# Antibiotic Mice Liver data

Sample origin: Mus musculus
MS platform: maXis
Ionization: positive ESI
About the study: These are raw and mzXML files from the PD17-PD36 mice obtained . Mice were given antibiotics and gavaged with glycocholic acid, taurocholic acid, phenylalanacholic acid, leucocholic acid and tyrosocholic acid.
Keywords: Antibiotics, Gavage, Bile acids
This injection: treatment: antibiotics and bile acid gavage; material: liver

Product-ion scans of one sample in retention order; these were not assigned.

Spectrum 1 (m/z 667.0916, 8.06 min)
below 5% | 273.8999, 337.9369, 477.9934
5-20% | 146.9687, 184.0727, 540.0063, 596.8525, 623.0435, 624.0412
above 50% of base peak | 622.0283

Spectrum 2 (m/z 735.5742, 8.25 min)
5-20% | 350.2011, 380.2866, 381.2911
above 50% of base peak | 184.0723, 379.2798

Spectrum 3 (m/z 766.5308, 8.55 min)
below 5% | 109.0775, 117.0680, 157.1108, 210.1344, 220.2125, 284.2170, 354.2857
5-20% | 91.0517, 105.0684, 107.0879, 119.0875, 121.0969, 131.0865, 133.1029, 145.1018, 159.1112, 176.1203, 186.0738, 187.0744, 201.1587, 207.1362, 237.2167, 239.2348, 240.2387, 313.2692, 339.2794, 355.2958, 621.4959, 622.4834, 623.4327, 625.5173, 626.5359
20-50% | 185.0749, 624.5097
above 50% of base peak | 184.0731, 623.5051

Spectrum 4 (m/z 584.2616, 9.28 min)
below 5% | 228.1201
5-20% | 227.1160, 271.1112, 282.2770, 287.1332
20-50% | 286.1311, 300.1418
above 50% of base peak | 299.1377

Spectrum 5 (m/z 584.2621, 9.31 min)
below 5% | 269.0994, 584.2631
5-20% | 227.1151, 271.1075
20-50% | 286.1298, 300.1414
above 50% of base peak | 299.1378

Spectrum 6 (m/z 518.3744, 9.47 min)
below 5% | 249.0644
5-20% | 306.1331, 418.2656, 473.3170
20-50% | 305.1301, 362.1964, 417.2590
above 50% of base peak | 361.1910

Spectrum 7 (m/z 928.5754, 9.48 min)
5-20% | 104.1034, 119.0901, 188.0916, 203.1883, 206.1047, 265.0032, 266.9923, 268.0620, 269.0076, 281.9907, 284.9991, 286.0607, 304.0833, 305.9760, 310.0092, 322.0118, 339.2910, 341.3107, 534.2767, 537.1720, 554.2225, 560.1868, 562.2590, 590.2833, 606.2821, 623.5118, 624.5125, 628.5421, 712.3468, 892.5165
20-50% | 184.0751, 268.0034, 625.5231, 626.5247, 627.5347
above 50% of base peak | 283.9973

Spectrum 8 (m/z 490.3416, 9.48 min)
5-20% | 249.0669, 305.1285, 306.1294, 362.1930, 363.1984, 418.2545, 473.3167, 474.3195
20-50% | 417.2516
above 50% of base peak | 361.1908

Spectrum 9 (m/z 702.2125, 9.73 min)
5-20% | 149.0455, 167.0577, 184.0742, 224.0622, 225.0416, 226.0453, 267.0042, 281.0532, 286.0157, 286.9995, 297.0868, 300.0642, 301.0588, 341.0108, 358.0724, 360.0167, 361.0314, 371.1026, 372.1080, 373.0737, 430.0899, 431.0683
20-50% | 223.0632, 285.0077, 299.0595, 356.0677, 357.0636, 359.0323, 429.0824
above 50% of base peak | 355.0728

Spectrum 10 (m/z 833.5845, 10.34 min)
5-20% | 123.0831, 132.0965, 146.9739, 185.0887, 186.0800, 239.9782, 283.9973, 295.1447, 401.0032, 647.5038, 773.5097, 830.5560
above 50% of base peak | 184.0741

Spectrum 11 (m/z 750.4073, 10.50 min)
5-20% | 125.0080, 322.9576, 619.2931, 693.3603, 711.2881, 712.3849
20-50% | 711.3859
above 50% of base peak | 709.3820, 710.3810

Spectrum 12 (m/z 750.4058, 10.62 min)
5-20% | 712.3826
20-50% | 711.3762
above 50% of base peak | 709.3798, 710.3835

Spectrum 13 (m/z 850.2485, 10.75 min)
below 5% | 239.0970, 575.5002
5-20% | 167.0563, 281.0500, 285.0058, 286.0143, 298.0828, 300.0634, 301.0616, 341.0177, 342.0080, 344.9811, 360.0219, 361.0273, 372.1008, 373.0862, 415.0343, 430.0893, 431.0901, 445.1211, 446.1245
20-50% | 223.0630, 297.0805, 356.0708, 357.0673, 359.0273, 371.1001, 429.0905
above 50% of base peak | 299.0596, 355.0694

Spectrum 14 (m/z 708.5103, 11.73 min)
below 5% | 190.8882, 211.9927, 327.6636, 383.1429, 440.2164, 552.2861, 665.4153
5-20% | 139.0347, 282.1458, 315.1743, 439.1622, 439.2085, 497.2822, 553.3270, 607.2978, 609.3939, 665.4553
20-50% | 496.2682, 552.3362, 608.4008, 664.4657
above 50% of base peak | 495.2615, 551.3267, 607.3876, 663.4510

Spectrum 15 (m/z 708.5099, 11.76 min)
5-20% | 439.2000, 496.2651, 553.3348, 609.3936, 665.4595
20-50% | 552.3306, 608.3910, 664.4539
above 50% of base peak | 495.2661, 551.3262, 607.3885, 663.4518

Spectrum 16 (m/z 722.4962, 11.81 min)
below 5% | 551.2387, 553.3358, 640.5129, 664.3146
5-20% | 439.1934, 496.2709, 607.2982, 607.3318, 608.3960, 609.4082, 664.4489, 665.4465, 685.2848, 685.3313, 685.3725, 686.4127
20-50% | 495.2668, 551.3247, 552.3329, 663.4581
above 50% of base peak | 607.3917, 685.4338

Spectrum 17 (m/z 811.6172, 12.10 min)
below 5% | 120.9608, 443.2602
5-20% | 184.0181, 185.0788, 809.6837
above 50% of base peak | 184.0738

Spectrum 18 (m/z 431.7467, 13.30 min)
5-20% | 125.0005, 131.0057, 140.9814, 151.0034, 153.0194, 159.0097, 166.9972, 170.9970, 173.0034, 174.9956, 181.0256, 181.0498, 184.9820, 185.0792, 191.0196, 193.0287, 196.0240, 197.0046, 199.0215, 201.0182, 203.0189, 205.0249, 211.0221, 215.0209, 215.0407, 225.0394, 229.0387, 231.0551, 233.0845, 241.0293, 419.2553
20-50% | 163.0145, 185.0142, 186.9963, 189.0045
above 50% of base peak | 184.0719

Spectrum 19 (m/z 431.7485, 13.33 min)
5-20% | 124.9986, 132.9954, 140.9817, 164.0187, 167.0079, 170.9947, 172.9936, 181.0227, 183.0412, 185.0077, 185.0713, 190.9993, 197.0542, 199.0024, 200.9939, 205.0128, 211.0258, 224.0296, 225.0396, 229.0396, 245.0546, 249.0333, 264.2651, 272.9906, 275.0390, 276.0625, 286.8854, 322.7904, 350.7859, 361.1575, 382.1622, 419.2537
20-50% | 163.0121, 189.0023, 197.0108
above 50% of base peak | 184.0723

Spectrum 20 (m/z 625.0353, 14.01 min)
below 5% | 475.9927, 558.0162
5-20% | 477.9885, 540.0063
20-50% | 623.0326
above 50% of base peak | 622.0300

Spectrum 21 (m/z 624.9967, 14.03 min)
below 5% | 393.9483, 475.9710
5-20% | 477.9636, 539.9774, 557.9896
20-50% | 622.9974
above 50% of base peak | 621.9962
